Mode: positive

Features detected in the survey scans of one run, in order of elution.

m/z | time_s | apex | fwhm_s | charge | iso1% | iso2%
590.378 | 788 | 2.4e1 | 4 | - | - | -
335.249 | 789 | 3.8e1 | 4 | - | - | -
279.190 | 789 | 3.4e1 | 7 | - | - | -
418.225 | 789 | 1.5e1 | 4 | - | - | -
435.229 | 789 | 3.7e1 | 4 | - | - | -
140.996 | 791 | 4.1e1 | 5 | - | - | -
261.212 | 791 | 1.6e1 | 3 | - | - | -
839.420 | 791 | 1.6e1 | 7 | - | - | -
137.971 | 791 | 1.3e1 | 3 | - | - | -
145.955 | 792 | 2.3e1 | 5 | - | - | -
779.411 | 793 | 2.4e1 | 3 | - | - | -
435.223 | 794 | 7.1e1 | 7 | - | - | -
546.354 | 795 | 3.3e1 | 8 | - | - | -
489.140 | 795 | 2.0e1 | 7 | - | - | -
223.985 | 795 | 2.0e1 | 13 | - | - | -
457.207 | 796 | 6.7e1 | 18 | - | - | -
263.233 | 796 | 4.3e1 | 6 | - | - | -
113.971 | 796 | 1.9e1 | 8 | - | - | -
241.885 | 796 | 1.7e1 | 4 | - | - | -
100.016 | 796 | 1.3e1 | 6 | - | - | -
335.245 | 797 | 1.7e1 | 3 | - | - | -
182.968 | 797 | 2.9e1 | 2 | - | - | -
774.454 | 797 | 2.6e1 | 6 | - | - | -
113.019 | 797 | 2.5e1 | 44 | - | - | -
775.442 | 798 | 2.0e1 | 11 | - | - | -
419.238 | 798 | 1.8e1 | 5 | - | - | -
418.218 | 798 | 3.2e1 | 3 | - | - | -
473.237 | 799 | 2.9e1 | 2 | - | - | -
491.244 | 800 | 3.9e1 | 7 | - | - | -
141.960 | 800 | 2.9e1 | 4 | - | - | -
493.128 | 800 | 2.5e1 | 4 | - | - | -
338.261 | 800 | 5.6e1 | 7 | - | - | -
491.143 | 801 | 4.8e1 | 21 | - | - | -
780.408 | 801 | 2.8e1 | 6 | - | - | -
141.000 | 801 | 2.7e1 | 6 | - | - | -
509.249 | 801 | 2.6e1 | 7 | - | - | -
483.244 | 801 | 2.6e1 | 4 | - | - | -
577.358 | 801 | 1.5e1 | 7 | - | - | -
447.219 | 801 | 5.8e1 | 3 | - | - | -
473.227 | 801 | 4.6e1 | 2 | - | - | -
539.154 | 801 | 4.1e1 | 4 | - | - | -
115.972 | 802 | 2.8e1 | 2 | - | - | -
448.234 | 802 | 2.1e1 | 4 | - | - | -
925.425 | 802 | 1.6e1 | 4 | - | - | -
143.963 | 802 | 4.7e1 | 15 | - | - | -
182.963 | 802 | 3.3e1 | 5 | - | - | -
223.981 | 802 | 2.4e1 | 6 | - | - | -
165.986 | 802 | 1.5e1 | 3 | - | - | -
261.216 | 803 | 3.3e1 | 3 | - | - | -
335.242 | 803 | 2.5e1 | 5 | - | - | -
243.876 | 803 | 2.5e1 | 6 | - | - | -
546.366 | 803 | 2.4e1 | 6 | - | - | -
447.230 | 804 | 5.8e1 | 4 | - | - | -
779.407 | 804 | 4.7e1 | 4 | - | - | -
774.441 | 804 | 2.4e1 | 5 | - | - | -
539.164 | 804 | 3.8e1 | 6 | - | - | -
263.226 | 804 | 3.0e1 | 6 | - | - | -
577.373 | 804 | 1.9e1 | 3 | - | - | -
537.159 | 805 | 1.7e1 | 3 | - | - | -
917.417 | 805 | 1.7e1 | 3 | - | - | -
474.237 | 805 | 1.5e1 | 5 | - | - | -
506.234 | 805 | 1.9e1 | 5 | - | - | -
140.998 | 806 | 3.1e1 | 6 | - | - | -
117.967 | 806 | 1.5e1 | 11 | - | - | -
113.968 | 807 | 2.2e1 | 7 | - | - | -
100.014 | 807 | 1.4e1 | 5 | - | - | -
141.955 | 807 | 2.2e1 | 5 | - | - | -
336.314 | 808 | 4.6e1 | 5 | - | - | -
142.990 | 808 | 1.5e1 | 7 | - | - | -
483.240 | 808 | 4.2e1 | 9 | - | - | -
965.449 | 808 | 1.4e1 | 6 | - | - | -
312.249 | 809 | 5.6e1 | 12 | - | - | -
184.985 | 809 | 5.6e1 | 19 | - | - | -
182.963 | 809 | 3.9e1 | 27 | 1 | 19 | -
243.876 | 809 | 2.6e1 | 7 | - | - | -
115.968 | 809 | 2.3e1 | 9 | - | - | -
154.970 | 810 | 1.6e1 | 3 | - | - | -
491.244 | 810 | 6.5e1 | 8 | - | - | -
524.334 | 810 | 3.2e1 | 4 | - | - | -
165.991 | 810 | 1.9e1 | 11 | - | - | -
338.264 | 811 | 3.9e1 | 14 | - | - | -
541.151 | 811 | 3.7e1 | 4 | - | - | -
140.996 | 811 | 2.7e1 | 3 | - | - | -
110.024 | 811 | 2.4e1 | 21 | - | - | -
540.148 | 811 | 2.0e1 | 4 | - | - | -
529.351 | 812 | 4.4e1 | 6 | - | - | -
493.145 | 812 | 2.0e1 | 4 | - | - | -
600.375 | 812 | 1.9e1 | 5 | - | - | -
141.002 | 813 | 3.4e1 | 4 | - | - | -
139.991 | 813 | 6.4e1 | 16 | - | - | -
339.275 | 813 | 1.9e1 | 10 | - | - | -
473.240 | 814 | 5.9e1 | 13 | - | - | -
509.258 | 814 | 5.1e1 | 21 | - | - | -
101.075 | 814 | 2.1e1 | 24 | - | - | -
578.153 | 814 | 2.1e1 | 4 | - | - | -
965.456 | 814 | 2.7e1 | 3 | - | - | -
634.378 | 814 | 1.6e1 | 4 | - | - | -
599.366 | 815 | 2.7e1 | 3 | - | - | -
616.366 | 815 | 2.5e1 | 4 | - | - | -
271.083 | 815 | 2.1e1 | 4 | - | - | -
241.882 | 815 | 1.7e1 | 4 | - | - | -
433.207 | 815 | 1.5e1 | 6 | - | - | -
448.224 | 815 | 3.1e1 | 4 | - | - | -
464.179 | 815 | 2.3e1 | 4 | - | - | -
155.012 | 815 | 1.3e1 | 9 | - | - | -
464.693 | 815 | 1.3e1 | 5 | - | - | -
673.390 | 816 | 1.9e1 | 4 | - | - | -
291.592 | 816 | 1.4e1 | 7 | - | - | -
158.964 | 817 | 2.5e1 | 7 | - | - | -
457.209 | 817 | 4.7e1 | 12 | - | - | -
270.089 | 817 | 4.4e1 | 15 | - | - | -
466.242 | 817 | 4.1e1 | 4 | - | - | -
184.987 | 818 | 4.7e1 | 4 | - | - | -
541.150 | 819 | 3.9e1 | 3 | - | - | -
113.967 | 819 | 2.0e1 | 4 | - | - | -
270.584 | 819 | 1.5e1 | 4 | - | - | -
965.464 | 819 | 2.7e1 | 4 | - | - | -
223.980 | 820 | 1.7e1 | 5 | - | - | -
137.965 | 820 | 1.6e1 | 3 | - | - | -
483.246 | 820 | 5.3e1 | 4 | - | - | -
435.226 | 820 | 3.9e1 | 17 | - | - | -
917.442 | 820 | 2.9e1 | 4 | - | - | -
158.969 | 820 | 1.7e1 | 5 | - | - | -
101.511 | 820 | 1.3e1 | 5 | - | - | -
633.365 | 821 | 3.2e1 | 5 | - | - | -
290.597 | 821 | 3.2e1 | 13 | - | - | -
270.084 | 822 | 3.4e1 | 4 | - | - | -
269.955 | 822 | 2.0e1 | 3 | - | - | -
165.991 | 822 | 2.0e1 | 7 | - | - | -
241.880 | 822 | 1.9e1 | 6 | - | - | -
537.169 | 822 | 2.1e1 | 4 | - | - | -
304.958 | 822 | 1.4e1 | 4 | - | - | -
541.156 | 823 | 2.9e1 | 3 | - | - | -
186.975 | 823 | 2.5e1 | 5 | - | - | -
277.203 | 823 | 1.6e1 | 7 | - | - | -
143.963 | 823 | 5.3e1 | 26 | - | - | -
493.143 | 823 | 2.2e1 | 6 | - | - | -
418.226 | 824 | 4.9e1 | 15 | - | - | -
145.954 | 824 | 2.2e1 | 9 | - | - | -
156.991 | 824 | 1.4e1 | 4 | - | - | -
491.144 | 824 | 4.0e1 | 11 | - | - | -
263.230 | 825 | 6.3e1 | 19 | - | - | -
435.235 | 825 | 4.0e1 | 8 | - | - | -
376.306 | 825 | 2.8e1 | 6 | - | - | -
512.383 | 825 | 1.3e1 | 5 | - | - | -
482.291 | 826 | 3.0e1 | 4 | - | - | -
563.359 | 826 | 2.1e1 | 4 | - | - | -
869.405 | 826 | 1.5e1 | 4 | - | - | -
517.350 | 826 | 1.9e1 | 5 | - | - | -
113.970 | 826 | 1.5e1 | 3 | - | - | -
545.347 | 827 | 5.0e1 | 6 | - | - | -
418.219 | 827 | 4.2e1 | 8 | - | - | -
158.962 | 827 | 2.2e1 | 5 | - | - | -
335.239 | 827 | 2.2e1 | 4 | - | - | -
617.377 | 827 | 1.8e1 | 3 | - | - | -
748.380 | 827 | 1.8e1 | 3 | - | - | -
155.012 | 827 | 1.5e1 | 4 | - | - | -
376.294 | 827 | 3.2e1 | 3 | - | - | -
101.513 | 827 | 1.4e1 | 4 | - | - | -
144.985 | 829 | 1.4e1 | 7 | - | - | -
113.967 | 830 | 1.7e1 | 5 | - | - | -
145.958 | 830 | 2.5e1 | 9 | - | - | -
100.018 | 830 | 1.5e1 | 4 | - | - | -
599.375 | 831 | 2.5e1 | 6 | - | - | -
429.292 | 831 | 2.4e1 | 7 | - | - | -
223.982 | 831 | 2.2e1 | 6 | - | - | -
284.902 | 832 | 1.6e1 | 7 | - | - | -
243.880 | 833 | 3.4e1 | 6 | - | - | -
142.993 | 834 | 2.2e1 | 10 | - | - | -
112.521 | 834 | 3.7e1 | 47 | - | - | -
100.016 | 834 | 1.6e1 | 4 | - | - | -
435.235 | 835 | 3.4e1 | 5 | - | - | -
263.229 | 836 | 4.4e1 | 3 | - | - | -
113.022 | 836 | 2.9e1 | 8 | - | - | -
101.078 | 836 | 1.8e1 | 7 | - | - | -
140.994 | 836 | 4.3e1 | 6 | - | - | -
492.145 | 836 | 1.4e1 | 4 | - | - | -
313.891 | 837 | 1.4e1 | 8 | - | - | -
165.995 | 837 | 2.2e1 | 3 | - | - | -
110.025 | 838 | 1.8e1 | 7 | - | - | -
713.433 | 838 | 1.4e1 | 3 | - | - | -
143.966 | 839 | 7.3e1 | 3 | - | - | -
615.360 | 839 | 5.7e1 | 5 | - | - | -
145.958 | 839 | 2.4e1 | 11 | - | - | -
672.369 | 839 | 1.7e1 | 2 | - | - | -
616.368 | 840 | 5.5e1 | 7 | - | - | -
634.377 | 840 | 3.1e1 | 6 | - | - | -
100.513 | 841 | 6.4e1 | 91 | - | - | -
113.968 | 841 | 1.9e1 | 10 | - | - | -
649.361 | 841 | 1.8e1 | 4 | - | - | -
117.965 | 841 | 1.8e1 | 3 | - | - | -
100.020 | 841 | 1.4e1 | 4 | - | - | -
113.020 | 841 | 3.1e1 | 56 | - | - | -
101.073 | 841 | 1.7e1 | 5 | - | - | -
140.998 | 842 | 4.7e1 | 28 | - | - | -
429.241 | 842 | 1.9e1 | 4 | - | - | -
435.222 | 842 | 1.7e1 | 5 | - | - | -
143.962 | 843 | 5.9e1 | 10 | - | - | -
115.969 | 843 | 3.3e1 | 34 | - | - | -
184.985 | 843 | 6.6e1 | 29 | - | - | -
417.213 | 843 | 6.5e1 | 3 | - | - | -
101.079 | 843 | 2.5e1 | 3 | - | - | -
243.878 | 844 | 3.9e1 | 13 | - | - | -
491.138 | 844 | 2.3e1 | 7 | - | - | -
245.213 | 844 | 2.1e1 | 4 | - | - | -
165.989 | 844 | 1.5e1 | 6 | - | - | -
338.264 | 845 | 2.5e1 | 4 | - | - | -
100.017 | 845 | 2.1e1 | 18 | - | - | -
615.356 | 845 | 1.9e1 | 5 | - | - | -
355.273 | 846 | 3.3e1 | 6 | - | - | -
616.352 | 846 | 2.1e1 | 3 | - | - | -
443.308 | 846 | 1.4e1 | 5 | - | - | -
101.075 | 846 | 2.2e1 | 5 | - | - | -
540.156 | 847 | 3.4e1 | 3 | - | - | -
353.312 | 848 | 5.6e1 | 5 | - | - | -
466.402 | 848 | 1.6e1 | 5 | - | - | -
271.582 | 848 | 1.4e1 | 3 | - | - | -
578.151 | 848 | 2.1e1 | 6 | - | - | -
291.602 | 848 | 1.5e1 | 9 | - | - | -
599.362 | 849 | 5.8e1 | 8 | - | - | -
449.232 | 849 | 3.0e1 | 5 | - | - | -
338.131 | 849 | 2.5e1 | 5 | - | - | -
610.323 | 849 | 2.4e1 | 4 | 1 | 58 | -
109.105 | 849 | 1.9e1 | 4 | - | - | -
137.965 | 849 | 1.4e1 | 7 | - | - | -
333.138 | 849 | 6.5e1 | 5 | - | - | -
261.212 | 849 | 6.3e1 | 5 | - | - | -
111.526 | 849 | 4.6e1 | 6 | - | - | -
506.229 | 849 | 4.4e1 | 8 | - | - | -
243.203 | 849 | 3.0e1 | 4 | - | - | -
290.599 | 850 | 3.8e1 | 4 | - | - | -
1047.513 | 850 | 1.9e1 | 4 | - | - | -
817.358 | 850 | 1.9e1 | 5 | - | - | -
110.022 | 850 | 1.7e1 | 4 | - | - | -
270.085 | 850 | 7.3e1 | 5 | - | - | -
101.014 | 850 | 1.4e1 | 6 | - | - | -
1045.523 | 851 | 3.4e1 | 3 | - | - | -
1021.370 | 851 | 2.3e1 | 3 | - | - | -
269.079 | 851 | 4.7e1 | 6 | - | - | -
284.903 | 851 | 2.0e1 | 12 | - | - | -
302.970 | 851 | 1.4e1 | 3 | - | - | -
1146.593 | 852 | 2.0e1 | 6 | - | - | -
764.336 | 852 | 4.4e1 | 5 | - | - | -
626.786 | 852 | 3.6e1 | 9 | - | - | -
624.281 | 852 | 1.8e1 | 3 | - | - | -
142.995 | 852 | 1.3e1 | 4 | - | - | -
625.787 | 853 | 6.7e1 | 9 | 2 | 99 | -
627.297 | 853 | 6.4e1 | 5 | - | - | -
691.355 | 853 | 5.3e1 | 5 | - | - | -
386.180 | 853 | 3.4e1 | 3 | - | - | -
812.482 | 853 | 3.0e1 | 5 | - | - | -
609.327 | 853 | 2.5e1 | 4 | - | - | -
811.467 | 853 | 6.6e1 | 3 | - | - | -
1443.771 | 853 | 6.1e1 | 4 | 1 | 90 | -
765.331 | 853 | 4.9e1 | 6 | - | - | -
1095.548 | 853 | 4.8e1 | 4 | - | - | -
651.357 | 853 | 2.3e1 | 5 | - | - | -
272.183 | 853 | 1.8e1 | 6 | - | - | -
253.178 | 853 | 1.7e1 | 6 | - | - | -
676.374 | 853 | 1.4e1 | 4 | - | - | -
551.396 | 854 | 7.1e1 | 5 | - | - | -
815.323 | 854 | 5.7e1 | 4 | - | - | -
765.320 | 854 | 4.6e1 | 4 | - | - | -
1094.567 | 854 | 4.4e1 | 4 | - | - | -
731.420 | 854 | 4.1e1 | 5 | - | - | -
798.475 | 854 | 3.2e1 | 4 | - | - | -
487.319 | 854 | 2.8e1 | 4 | - | - | -
831.242 | 854 | 2.6e1 | 5 | - | - | -
717.363 | 854 | 2.5e1 | 4 | 1 | 68 | -
868.245 | 854 | 2.3e1 | 7 | - | - | -
484.243 | 854 | 2.0e1 | 4 | - | - | -
849.216 | 854 | 1.7e1 | 3 | - | - | -
1253.559 | 854 | 1.6e1 | 3 | - | - | -
709.372 | 854 | 1.4e1 | 4 | - | - | -
1249.546 | 854 | 5.3e1 | 7 | - | - | -
814.325 | 854 | 4.8e1 | 5 | - | - | -
1194.641 | 854 | 3.7e1 | 5 | 1 | 51 | -
807.327 | 854 | 3.7e1 | 8 | - | - | -
449.238 | 854 | 3.0e1 | 3 | - | - | -
754.467 | 854 | 2.1e1 | 4 | - | - | -
650.374 | 855 | 3.6e1 | 7 | - | - | -
144.990 | 855 | 1.6e1 | 6 | - | - | -
492.428 | 855 | 1.6e1 | 8 | - | - | -
536.156 | 855 | 2.1e1 | 6 | - | - | -
506.221 | 856 | 4.1e1 | 5 | - | - | -
467.244 | 856 | 3.7e1 | 6 | - | - | -
452.388 | 856 | 1.5e1 | 4 | - | - | -
689.360 | 856 | 1.4e1 | 6 | - | - | -
352.308 | 856 | 6.0e1 | 6 | - | - | -
816.335 | 856 | 2.7e1 | 6 | - | - | -
254.078 | 856 | 1.7e1 | 3 | - | - | -
692.365 | 856 | 1.6e1 | 5 | - | - | -
713.417 | 857 | 6.8e1 | 4 | - | - | -
353.261 | 857 | 5.8e1 | 6 | - | - | -
352.304 | 857 | 5.6e1 | 4 | - | - | -
1194.628 | 857 | 3.1e1 | 4 | - | - | -
377.249 | 857 | 2.8e1 | 5 | - | - | -
261.219 | 857 | 1.7e1 | 4 | - | - | -
1215.612 | 857 | 1.5e1 | 5 | - | - | -
561.301 | 857 | 5.2e1 | 3 | 1 | 56 | -
625.773 | 857 | 4.3e1 | 3 | - | - | -
1251.559 | 857 | 3.6e1 | 2 | - | - | -
365.232 | 857 | 3.0e1 | 6 | - | - | -
223.982 | 857 | 2.8e1 | 4 | - | - | -
165.995 | 857 | 1.4e1 | 6 | - | - | -
245.220 | 858 | 6.7e1 | 5 | - | - | -
582.353 | 858 | 5.8e1 | 5 | - | - | -
317.200 | 858 | 5.3e1 | 5 | - | - | -
655.365 | 858 | 3.6e1 | 4 | - | - | -
561.788 | 858 | 2.9e1 | 4 | - | - | -
335.139 | 858 | 2.7e1 | 4 | - | - | -
597.355 | 858 | 5.4e1 | 4 | - | - | -
574.361 | 858 | 5.1e1 | 6 | 1 | 34 | -
143.966 | 858 | 4.3e1 | 5 | - | - | -
660.408 | 858 | 3.2e1 | 3 | - | - | -
507.241 | 858 | 3.1e1 | 4 | - | - | -
181.121 | 858 | 3.1e1 | 5 | - | - | -
540.160 | 859 | 4.5e1 | 11 | - | - | -
631.361 | 859 | 4.4e1 | 4 | 1 | 60 | -
299.187 | 859 | 2.6e1 | 4 | - | - | -
1023.362 | 859 | 2.5e1 | 3 | - | - | -
113.969 | 859 | 1.6e1 | 7 | - | - | -
641.064 | 860 | 1.3e1 | 5 | - | - | -
273.167 | 860 | 1.3e1 | 8 | - | - | -
143.962 | 860 | 6.6e1 | 32 | - | - | -
966.449 | 860 | 2.4e1 | 4 | - | - | -
435.240 | 860 | 2.3e1 | 5 | - | - | -
269.086 | 861 | 2.0e1 | 7 | - | - | -
502.697 | 862 | 1.8e1 | 4 | - | - | -
711.405 | 862 | 2.4e1 | 3 | - | - | -
641.080 | 862 | 1.9e1 | 4 | - | - | -
578.163 | 863 | 3.4e1 | 8 | - | - | -
542.167 | 863 | 3.1e1 | 6 | - | - | -
145.957 | 863 | 2.8e1 | 7 | - | - | -
1021.365 | 863 | 3.6e1 | 7 | 1 | 66 | -
243.879 | 863 | 3.0e1 | 4 | - | - | -
507.229 | 864 | 5.5e1 | 4 | - | - | -
599.365 | 864 | 2.7e1 | 4 | - | - | -
685.073 | 864 | 2.6e1 | 4 | - | - | -
115.967 | 864 | 2.4e1 | 12 | - | - | -
304.962 | 864 | 1.9e1 | 3 | - | - | -
968.466 | 864 | 2.2e1 | 5 | - | - | -
1019.351 | 864 | 1.8e1 | 4 | - | - | -
483.249 | 865 | 7.0e1 | 6 | - | - | -
639.080 | 865 | 3.1e1 | 6 | - | - | -
291.598 | 865 | 2.9e1 | 8 | - | - | -
537.161 | 865 | 4.4e1 | 5 | - | - | -
641.069 | 865 | 2.2e1 | 4 | - | - | -
917.454 | 865 | 1.7e1 | 4 | - | - | -
508.230 | 866 | 2.2e1 | 6 | - | - | -
607.149 | 866 | 1.5e1 | 5 | - | - | -
290.602 | 866 | 4.6e1 | 10 | 2 | 38 | -
1024.357 | 866 | 2.3e1 | 4 | - | - | -
966.460 | 867 | 4.8e1 | 3 | - | - | -
186.978 | 867 | 2.9e1 | 4 | - | - | -
758.458 | 867 | 2.0e1 | 4 | - | - | -
292.102 | 867 | 1.7e1 | 3 | - | - | -
642.067 | 867 | 1.3e1 | 3 | - | - | -
634.377 | 867 | 1.5e1 | 6 | - | - | -
117.966 | 867 | 1.4e1 | 5 | - | - | -
640.081 | 867 | 1.3e1 | 6 | - | - | -
484.248 | 868 | 2.1e1 | 7 | - | - | -
633.363 | 868 | 2.1e1 | 3 | - | - | -
512.705 | 868 | 2.0e1 | 10 | - | - | -
101.077 | 869 | 3.1e1 | 18 | - | - | -
580.168 | 869 | 2.8e1 | 5 | - | - | -
968.496 | 869 | 2.7e1 | 4 | - | - | -
687.073 | 869 | 2.0e1 | 11 | - | - | -
539.656 | 869 | 1.9e1 | 4 | - | - | -
314.265 | 870 | 4.2e1 | 5 | - | - | -
578.151 | 870 | 3.7e1 | 11 | - | - | -
543.172 | 870 | 3.2e1 | 11 | - | - | -
433.214 | 870 | 3.1e1 | 6 | - | - | -
369.170 | 870 | 2.0e1 | 5 | - | - | -
646.576 | 870 | 1.8e1 | 5 | - | - | -
588.513 | 870 | 1.5e1 | 3 | - | - | -
467.095 | 870 | 1.5e1 | 3 | - | - | -
184.988 | 870 | 6.1e1 | 4 | - | - | -
1022.375 | 870 | 4.3e1 | 10 | - | - | -
538.158 | 870 | 3.1e1 | 5 | - | - | -
506.433 | 870 | 1.7e1 | 5 | - | - | -
113.973 | 871 | 1.3e1 | 6 | - | - | -
312.248 | 871 | 7.4e1 | 7 | - | - | -
271.584 | 871 | 2.1e1 | 5 | - | - | -
737.356 | 871 | 1.6e1 | 4 | - | - | -
271.086 | 872 | 7.5e1 | 16 | - | - | -
512.197 | 872 | 4.6e1 | 12 | - | - | -
990.472 | 872 | 1.9e1 | 5 | - | - | -
158.965 | 872 | 1.6e1 | 4 | - | - | -
705.407 | 872 | 4.5e1 | 4 | 1 | 55 | -
503.198 | 872 | 2.9e1 | 4 | - | - | -
641.073 | 872 | 2.6e1 | 5 | - | - | -
527.187 | 872 | 2.4e1 | 4 | - | - | -
1009.406 | 872 | 1.9e1 | 6 | - | - | -
450.250 | 872 | 1.7e1 | 4 | - | - | -
300.971 | 872 | 1.6e1 | 8 | - | - | -
786.473 | 872 | 1.6e1 | 3 | - | - | -
618.550 | 872 | 1.3e1 | 6 | - | - | -
1023.377 | 873 | 5.6e1 | 10 | - | - | -
511.198 | 873 | 5.6e1 | 11 | 2 | 40 | -
